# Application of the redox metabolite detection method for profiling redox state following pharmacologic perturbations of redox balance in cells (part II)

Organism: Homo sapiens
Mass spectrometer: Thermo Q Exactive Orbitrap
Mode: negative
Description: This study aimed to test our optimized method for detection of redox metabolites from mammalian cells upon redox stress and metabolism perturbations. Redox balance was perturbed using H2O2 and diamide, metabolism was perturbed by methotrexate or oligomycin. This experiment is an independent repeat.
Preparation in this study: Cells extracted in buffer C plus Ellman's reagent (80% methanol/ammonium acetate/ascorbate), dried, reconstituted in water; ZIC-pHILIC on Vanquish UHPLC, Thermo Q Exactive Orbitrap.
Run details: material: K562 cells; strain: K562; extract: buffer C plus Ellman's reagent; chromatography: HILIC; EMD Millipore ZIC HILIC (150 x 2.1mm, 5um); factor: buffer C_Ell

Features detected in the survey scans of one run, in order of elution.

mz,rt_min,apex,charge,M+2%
739.408,14.17,1.1e5,-,-
557.306,14.17,8.9e4,-,-
421.227,14.17,8.7e4,1,-
195.051,14.17,7.6e4,-,-
989.515,14.17,7.5e4,-,-
446.198,14.17,7.3e4,-,-
733.391,14.17,6.6e4,-,-
77.274,14.17,5.9e4,-,-
385.163,14.20,1.3e5,-,-
71.014,14.20,1.3e5,-,-
967.534,14.20,9.4e4,-,-
531.336,14.20,8.8e4,1,-
755.375,14.20,7.8e4,-,-
761.392,14.20,7.3e4,1,-
190.036,14.20,6.4e4,-,-
131.078,14.20,5.8e4,-,-
115.076,14.24,3.5e5,-,-
293.176,14.24,3.1e5,-,-
183.113,14.24,2.9e5,-,-
173.097,14.24,2.7e5,-,-
235.122,14.24,2.5e5,-,-
239.140,14.24,1.0e5,-,-
369.188,14.24,9.3e4,-,-
132.080,14.24,7.4e4,-,-
238.128,14.24,7.1e4,-,-
92.022,14.24,5.9e4,-,-
565.294,14.28,3.4e5,1,-
641.291,14.28,1.7e5,1,-
294.135,14.28,6.2e4,-,-
294.180,14.31,6.4e4,-,-
122.025,14.31,6.2e4,-,-
143.108,14.35,5.2e5,-,-
293.063,14.35,4.8e5,1,-
178.060,14.35,3.6e5,-,-
391.181,14.35,2.9e5,1,-
229.062,14.35,2.0e5,-,-
489.158,14.35,1.6e5,-,-
467.176,14.35,1.6e5,1,-
407.145,14.35,9.6e4,1,-
213.085,14.35,8.1e4,-,-
128.035,14.42,1.0e6,-,-
235.079,14.42,2.9e5,1,-
279.069,14.44,8.2e4,-,-
172.958,14.46,1.2e5,-,-
295.034,14.46,9.1e4,-,-
301.051,14.49,1.3e5,-,-
121.030,14.57,6.7e5,-,-
315.046,14.57,1.3e5,1,-
337.028,14.57,6.8e4,-,-
91.022,14.60,8.0e5,-,-
96.970,14.60,6.6e5,-,-
143.108,14.60,5.0e5,-,-
89.024,14.60,3.4e5,-,-
90.971,14.60,2.3e5,-,-
170.997,14.60,9.5e4,-,-
94.981,14.64,9.3e5,-,-
213.982,14.68,4.6e5,1,5
91.022,14.71,8.4e5,-,-
96.970,14.71,6.6e5,-,-
187.120,14.71,1.3e5,-,-
116.929,14.78,9.1e4,-,-
128.035,14.82,9.0e5,-,-
166.055,14.82,3.9e5,-,-
118.952,14.82,1.2e5,-,-
78.959,14.86,1.5e5,-,-
388.945,14.86,1.2e5,-,-
216.929,14.86,1.0e5,-,-
143.108,14.93,5.0e5,-,-
194.906,14.93,6.4e4,-,-
112.937,14.97,6.6e4,-,-
94.981,15.00,8.9e5,-,-
143.108,15.04,5.0e5,-,-
90.971,15.04,2.6e5,-,-
158.944,15.04,1.4e5,-,-
115.077,15.08,2.9e5,-,-
260.892,15.08,6.2e4,-,-
128.035,15.11,8.5e5,-,-
78.959,15.15,1.7e5,-,-
224.916,15.15,1.7e5,-,-
280.874,15.22,8.2e4,-,-
152.927,15.30,9.2e4,-,-
131.083,15.33,6.0e4,-,-
258.892,15.37,8.7e4,-,-
91.022,15.44,8.3e5,-,-
96.970,15.44,5.6e5,-,-
192.920,15.44,9.8e4,-,-
115.077,15.55,2.7e5,-,-
145.014,15.55,7.8e4,-,-
94.981,15.59,9.2e5,-,-
213.982,15.59,6.5e5,1,4
78.959,15.59,1.3e5,-,-
432.943,15.59,7.0e4,1,-
121.030,15.62,6.5e5,-,-
153.997,15.62,4.7e5,-,-
111.009,15.62,1.4e5,-,-
84.009,15.62,1.3e5,-,-
378.989,15.66,6.4e4,-,-
166.054,15.70,3.9e5,-,-
115.077,15.70,2.9e5,-,-
90.971,15.70,2.6e5,-,-
96.970,15.84,5.0e5,-,-
214.000,15.84,7.8e4,-,-
444.948,15.86,2.6e5,-,-
121.030,15.88,6.0e5,-,-
245.954,15.88,1.1e5,-,-
143.108,15.92,4.8e5,-,-
96.970,15.99,4.9e5,-,-
129.019,16.14,2.7e5,-,-
121.030,16.21,5.7e5,-,-
143.108,16.21,5.0e5,-,-
96.970,16.21,5.0e5,-,-
115.076,16.21,2.8e5,-,-
91.022,16.24,8.1e5,-,-
96.970,16.35,4.5e5,-,-
127.004,16.65,5.7e4,-,-
121.030,16.68,5.6e5,-,-
115.077,16.68,3.1e5,-,-
94.993,16.68,2.8e5,-,-
78.959,16.72,1.1e5,-,-
128.035,16.76,8.2e5,-,-
74.994,16.76,7.2e4,-,-
115.076,16.79,3.5e5,-,-
96.970,16.83,4.5e5,-,-
78.959,16.90,9.5e4,-,-
90.971,16.97,2.9e5,-,-
100.986,16.97,2.6e5,-,-
180.958,16.97,7.8e4,-,-
143.108,17.01,5.6e5,-,-
176.942,17.01,8.1e4,-,-
140.966,17.01,6.6e4,-,-
121.030,17.16,5.6e5,-,-
328.926,17.16,6.4e4,-,-
94.981,17.19,8.3e5,-,-
335.017,17.19,8.1e4,-,-
154.960,17.27,7.7e4,-,-
73.030,17.30,2.5e5,-,-
135.030,17.34,3.4e5,-,-
115.076,17.34,3.2e5,-,-
87.045,17.34,1.4e5,-,-
115.040,17.34,1.0e5,-,-
112.988,17.34,5.8e4,-,-
121.030,17.38,4.8e5,-,-
117.019,17.38,1.8e5,-,-
96.970,17.41,3.5e5,-,-
156.943,17.45,2.6e5,-,-
172.971,17.45,1.1e5,-,-
158.127,17.45,6.3e4,-,-
254.919,17.49,1.0e5,-,-
250.948,17.52,1.2e5,-,-
96.970,17.60,3.5e5,-,-
94.993,17.74,3.5e5,-,-
121.030,17.85,4.6e5,-,-
94.981,17.89,8.5e5,-,-
394.966,17.89,7.5e5,1,9
100.986,17.96,3.0e5,-,-
89.024,18.00,3.0e5,-,-
115.076,18.00,3.0e5,-,-
306.986,18.00,5.6e4,-,-
222.915,18.03,2.0e5,-,-
90.971,18.07,2.5e5,-,-
194.952,18.07,8.6e4,-,-
96.970,18.11,3.3e5,-,-
246.930,18.11,8.6e4,-,-
94.993,18.18,3.7e5,-,-
140.978,18.29,1.1e5,-,-
100.986,18.33,3.7e5,-,-
115.076,18.40,2.7e5,-,-
160.910,18.40,5.6e4,-,-
121.030,18.43,3.8e5,-,-
94.993,18.47,3.7e5,-,-
156.909,18.47,1.4e5,-,-
158.909,18.47,5.7e4,-,-
128.035,18.51,7.1e5,-,-
122.968,18.51,4.3e5,-,-
140.978,18.51,1.4e5,-,-
262.908,18.51,1.1e5,-,-
264.908,18.51,9.7e4,-,-
328.880,18.54,1.1e5,-,-
94.981,18.58,7.7e5,-,-
200.958,18.58,9.8e4,-,-
394.852,18.58,7.4e4,-,-
304.901,18.58,6.4e4,-,-
311.892,18.60,7.4e4,-,-
120.972,18.62,2.0e5,-,-
306.922,18.62,1.1e5,-,-
291.895,18.62,9.2e4,-,-
344.878,18.62,8.9e4,-,-
370.873,18.62,8.8e4,-,-
434.844,18.62,8.5e4,-,-
436.845,18.62,7.6e4,-,-
376.866,18.62,7.4e4,-,-
396.862,18.62,6.5e4,-,-
564.792,18.62,6.0e4,-,-
417.856,18.64,5.7e4,-,-
364.874,18.65,1.3e5,-,-
397.860,18.65,7.7e4,-,-
439.863,18.65,7.7e4,-,-
556.807,18.65,7.1e4,-,-
135.045,18.65,5.8e4,-,-
983.677,18.73,2.0e5,-,-
